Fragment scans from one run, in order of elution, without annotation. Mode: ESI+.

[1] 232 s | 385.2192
72.0828 Th, 8
107.0515 Th, 25
121.0672 Th, 18
149.0624 Th, 35
150.0656 Th, 2
165.0941 Th, 3
180.1048 Th, 3
219.1531 Th, 2
220.1373 Th, 100
221.1406 Th, 14
237.1641 Th, 41
238.1676 Th, 6
385.2203 Th, 2

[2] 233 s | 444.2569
110.0740 Th, 9
120.0831 Th, 24
123.0827 Th, 6
124.0794 Th, 6
137.0632 Th, 15
147.0468 Th, 21
150.0572 Th, 8
152.0567 Th, 30
166.0887 Th, 6
173.1342 Th, 6
180.0508 Th, 100
180.1054 Th, 24
181.0549 Th, 10
181.1105 Th, 6
185.0944 Th, 6
198.0620 Th, 66
199.0663 Th, 11
200.0598 Th, 6
201.1247 Th, 6
250.1474 Th, 26
267.1735 Th, 19
301.1584 Th, 20

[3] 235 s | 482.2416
72.0833 Th, 14
86.0983 Th, 12
110.0737 Th, 39
120.0831 Th, 43
121.0870 Th, 8
126.0255 Th, 9
136.0787 Th, 45
146.1212 Th, 15
156.0802 Th, 31
166.0897 Th, 12
173.1317 Th, 17
180.1058 Th, 100
181.1077 Th, 12
207.1161 Th, 28
235.1138 Th, 19
239.1190 Th, 11
249.1276 Th, 8
267.1165 Th, 18
357.1385 Th, 9
359.1577 Th, 8
438.3048 Th, 32
439.3098 Th, 8

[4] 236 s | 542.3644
70.0671 Th, 24
86.0991 Th, 40
136.0782 Th, 33
157.0993 Th, 31
167.0861 Th, 44
173.1328 Th, 59
180.1061 Th, 39
183.1531 Th, 42
185.0959 Th, 85
201.1276 Th, 65
211.1482 Th, 40
215.1422 Th, 17
229.1221 Th, 18
229.1600 Th, 44
245.1924 Th, 37
263.1446 Th, 30
280.1703 Th, 64
298.1824 Th, 83
411.2626 Th, 16
429.2792 Th, 100
430.2825 Th, 27
542.3631 Th, 51

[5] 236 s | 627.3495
104.0565 Th, 8
120.0827 Th, 19
136.0787 Th, 9
159.1165 Th, 13
166.0895 Th, 7
180.1057 Th, 20
201.1270 Th, 18
229.1226 Th, 29
303.1770 Th, 9
328.1930 Th, 24
345.1849 Th, 13
427.2575 Th, 8
470.2380 Th, 7
470.2741 Th, 10
484.2490 Th, 10
500.2442 Th, 11
501.2448 Th, 9
502.2628 Th, 100
503.2687 Th, 26
624.0489 Th, 22
625.3305 Th, 16
627.3475 Th, 80

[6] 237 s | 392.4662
86.0985 Th, 23
110.0735 Th, 39
120.0830 Th, 100
121.0863 Th, 8
130.0340 Th, 6
147.0601 Th, 7
156.0798 Th, 39
233.1698 Th, 23
241.0696 Th, 8
242.0731 Th, 7
245.1902 Th, 8
248.0775 Th, 9
249.0838 Th, 12
255.0857 Th, 15
257.0817 Th, 13
259.0908 Th, 7
269.0815 Th, 10
278.0870 Th, 51
279.0916 Th, 7
287.0909 Th, 7
308.0979 Th, 21
317.1043 Th, 20

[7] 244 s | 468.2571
110.0732 Th, 3
156.0798 Th, 4
180.1045 Th, 4
271.1496 Th, 4
285.1656 Th, 14
286.1662 Th, 3
343.1708 Th, 19
344.1782 Th, 100
345.1818 Th, 26
346.1847 Th, 4
468.2562 Th, 11

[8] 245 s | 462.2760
110.0746 Th, 4
120.0816 Th, 6
121.1028 Th, 4
124.0784 Th, 14
126.0245 Th, 12
159.0878 Th, 4
159.1193 Th, 7
162.0949 Th, 4
180.1050 Th, 100
181.1062 Th, 8
199.1541 Th, 7
209.1360 Th, 4
213.1671 Th, 7
216.1045 Th, 6
244.1036 Th, 4
262.1124 Th, 7
290.1088 Th, 8
303.1772 Th, 13
308.1178 Th, 30
309.1227 Th, 4
337.2584 Th, 6
462.2734 Th, 8

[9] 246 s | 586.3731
70.0675 Th, 7
86.0983 Th, 31
110.0745 Th, 7
120.0819 Th, 12
136.0786 Th, 12
180.1060 Th, 53
199.1847 Th, 39
215.1429 Th, 10
227.1793 Th, 41
229.1589 Th, 33
243.1401 Th, 7
247.1151 Th, 100
248.1186 Th, 14
303.1753 Th, 7
342.2052 Th, 8
344.1727 Th, 7
360.2002 Th, 12
371.2647 Th, 14
464.2226 Th, 10
583.3444 Th, 10
583.3915 Th, 11
584.3846 Th, 7

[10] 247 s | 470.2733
110.0730 Th, 6
124.0782 Th, 3
126.0934 Th, 5
152.0750 Th, 2
156.0800 Th, 7
166.0899 Th, 16
178.0895 Th, 2
180.1051 Th, 13
181.1094 Th, 2
272.1569 Th, 3
285.1657 Th, 9
286.1683 Th, 2
303.1760 Th, 3
327.1755 Th, 2
335.2421 Th, 3
344.1782 Th, 13
345.1872 Th, 100
346.1904 Th, 21
347.1954 Th, 2
353.2538 Th, 5
468.3152 Th, 4
470.2730 Th, 40

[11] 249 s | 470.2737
86.0985 Th, 8
110.0730 Th, 9
126.0931 Th, 7
136.0776 Th, 8
156.0796 Th, 14
166.0904 Th, 10
180.1058 Th, 24
181.1069 Th, 5
185.1352 Th, 5
199.1842 Th, 11
227.1810 Th, 7
271.1248 Th, 9
271.2121 Th, 6
285.1653 Th, 5
335.2433 Th, 7
344.1773 Th, 9
345.1867 Th, 100
346.1381 Th, 7
346.1907 Th, 24
353.2527 Th, 6
468.3127 Th, 16
470.2731 Th, 46

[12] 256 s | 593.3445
343.1728 Th, 100
344.1794 Th, 87
345.1834 Th, 20
346.1863 Th, 2
466.2432 Th, 7
467.2495 Th, 7
468.2585 Th, 22
469.2646 Th, 16
470.2699 Th, 5
591.3290 Th, 16
593.3447 Th, 32

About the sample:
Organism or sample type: Mus musculus
Mass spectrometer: maXis
Preparation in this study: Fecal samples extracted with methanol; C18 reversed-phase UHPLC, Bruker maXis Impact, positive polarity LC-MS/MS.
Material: feces
Method: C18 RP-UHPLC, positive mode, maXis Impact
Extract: methanol
Project: SEED Mouse Fecal
